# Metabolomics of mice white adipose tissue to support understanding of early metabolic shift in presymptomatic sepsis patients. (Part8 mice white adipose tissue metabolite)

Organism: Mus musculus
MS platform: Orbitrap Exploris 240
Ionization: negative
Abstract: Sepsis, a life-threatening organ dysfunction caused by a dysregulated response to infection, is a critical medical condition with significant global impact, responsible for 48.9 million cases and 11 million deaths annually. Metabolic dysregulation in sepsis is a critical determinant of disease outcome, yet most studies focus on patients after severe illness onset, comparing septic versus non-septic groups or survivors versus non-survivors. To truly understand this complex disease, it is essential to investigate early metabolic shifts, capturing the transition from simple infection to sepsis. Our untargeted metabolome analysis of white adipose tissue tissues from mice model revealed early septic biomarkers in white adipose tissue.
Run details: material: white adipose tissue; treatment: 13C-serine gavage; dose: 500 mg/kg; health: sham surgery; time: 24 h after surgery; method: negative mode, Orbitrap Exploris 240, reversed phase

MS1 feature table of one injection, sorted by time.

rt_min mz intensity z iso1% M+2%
14.32 174.961 2.7e4 - - -
14.33 308.864 4.2e4 - - -
14.33 176.949 3.8e4 - - -
14.33 557.871 3.6e4 - - -
14.33 89.941 3.6e4 - - -
14.33 464.802 3.5e4 - - -
14.33 417.849 3.5e4 - - -
14.33 220.945 3.0e4 - - -
14.33 221.843 2.8e4 - - -
14.34 199.894 3.3e4 - - -
14.34 748.724 3.1e4 - - -
14.34 117.000 3.1e4 - - -
14.34 227.887 2.7e4 - - -
14.36 192.890 2.7e4 - - -
14.37 260.902 4.4e4 - - -
14.37 235.827 3.1e4 - - -
14.38 633.167 6.8e4 - - -
14.38 446.103 6.5e4 - - -
14.38 186.934 4.0e4 - - -
14.38 306.908 3.4e4 - - -
14.38 293.179 3.2e4 - - -
14.38 130.939 2.8e4 - - -
14.38 533.809 2.6e4 - - -
14.39 444.879 4.0e4 - - -
14.39 538.826 3.3e4 - - -
14.39 587.126 3.2e4 - - -
14.39 667.704 3.2e4 - - -
14.39 141.936 2.8e4 - - -
14.40 372.901 4.5e4 - - -
14.40 166.994 4.1e4 - - -
14.40 218.952 3.7e4 - - -
14.40 541.824 3.5e4 - - -
14.40 343.893 3.5e4 - - -
14.40 318.798 3.3e4 - - -
14.40 130.984 3.2e4 - - -
14.40 616.768 2.9e4 - - -
14.40 756.740 2.9e4 - - -
14.40 542.179 2.9e4 - - -
14.40 348.839 2.7e4 - - -
14.40 264.889 2.6e4 - - -
14.41 440.155 6.7e4 - - -
14.41 461.216 5.4e4 - - -
14.41 455.138 4.6e4 - - -
14.41 250.884 4.5e4 - - -
14.41 324.908 4.3e4 - - -
14.41 118.993 4.3e4 - - -
14.41 501.155 3.5e4 - - -
14.41 318.891 3.0e4 - - -
14.41 330.899 2.8e4 - - -
14.42 445.239 6.7e4 - - -
14.42 553.876 3.6e4 - - -
14.42 285.853 3.2e4 - - -
14.42 403.849 3.2e4 - - -
14.42 261.881 3.1e4 - - -
14.43 470.198 9.2e4 1 37 -
14.43 444.106 6.7e4 - - -
14.43 565.097 4.5e4 - - -
14.43 156.895 3.3e4 - - -
14.43 321.889 2.9e4 - - -
14.44 383.190 1.3e5 1 29 -
14.44 475.196 1.0e5 - - -
14.44 487.170 8.7e4 - - -
14.44 473.191 8.5e4 - - -
14.44 142.929 4.5e4 - - -
14.44 538.802 4.2e4 - - -
14.44 147.935 3.9e4 - - -
14.44 251.915 3.6e4 - - -
14.44 480.180 3.6e4 - - -
14.44 167.924 2.9e4 - - -
14.44 488.808 2.8e4 - - -
14.45 456.132 9.9e4 1 30 -
14.45 712.459 6.8e4 - - -
14.45 503.156 5.5e4 - - -
14.45 452.181 4.5e4 - - -
14.45 202.929 3.4e4 - - -
14.45 215.862 3.0e4 - - -
14.47 598.854 3.4e4 - - -
14.47 123.911 3.2e4 - - -
14.47 450.842 2.8e4 - - -
14.48 219.951 1.2e5 - - -
14.48 463.890 4.4e4 - - -
14.48 634.169 3.0e4 - - -
14.48 701.154 2.7e4 - - -
14.49 575.125 6.0e4 - - -
14.49 778.710 3.9e4 - - -
14.49 292.883 3.1e4 - - -
14.49 100.936 3.1e4 - - -
14.49 419.240 3.0e4 - - -
14.49 327.906 2.7e4 - - -
14.50 101.981 4.4e4 - - -
14.50 297.925 4.2e4 - - -
14.50 195.855 3.8e4 - - -
14.50 141.936 3.1e4 - - -
14.50 172.894 3.0e4 - - -
14.50 321.872 2.9e4 - - -
14.51 165.894 4.3e4 - - -
14.51 176.875 3.5e4 - - -
14.51 535.807 3.3e4 - - -
14.52 464.880 3.0e4 - - -
14.53 244.884 3.6e4 - - -
